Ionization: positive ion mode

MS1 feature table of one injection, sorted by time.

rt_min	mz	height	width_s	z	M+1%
14.01	322.078	3.5e4	42	1	18
14.01	248.059	3.1e4	41	-	-
14.06	731.439	2.3e5	8	1	34
14.06	100.076	2.0e5	14	-	-
14.06	529.393	8.4e4	8	1	30
14.06	721.361	5.2e4	7	1	32
14.06	681.329	4.3e4	7	1	27
14.06	641.297	3.6e4	9	1	29
14.06	705.387	2.9e4	7	1	41
14.08	101.072	1.3e5	8	-	-
14.08	726.484	1.0e5	9	1	36
14.08	459.387	3.4e4	7	1	27
14.08	352.314	3.3e4	4	-	-
14.10	759.415	1.5e5	10	1	38
14.10	397.382	3.0e4	13	-	-
14.10	352.335	3.0e4	14	1	25
14.12	743.441	1.2e5	10	1	33
14.12	541.394	6.5e4	10	1	31
14.13	368.428	9.4e4	20	1	21
14.13	410.476	8.8e4	12	1	19
14.13	392.528	3.4e4	8	-	-
14.13	391.272	3.2e4	11	-	-
14.15	388.052	3.4e4	8	-	-
14.17	383.367	1.2e5	13	1	22
14.17	317.287	5.4e4	13	1	20
14.17	307.303	5.0e4	11	1	14
14.17	452.389	3.5e4	10	1	26
14.19	390.294	5.7e4	10	1	36
14.21	273.151	6.7e4	8	1	15
14.23	309.246	3.1e4	12	1	20
14.25	101.072	1.1e5	10	-	-
14.27	130.159	1.3e5	101	-	-
14.27	110.021	3.6e4	22	-	-
14.29	102.034	8.7e4	27	-	-
14.31	158.155	1.4e5	32	-	-
14.36	345.259	4.1e4	9	1	11
14.36	786.496	3.1e4	8	1	38
14.38	376.321	2.3e5	11	1	19
14.38	319.301	9.5e4	9	1	17
14.38	664.397	3.1e4	7	1	31
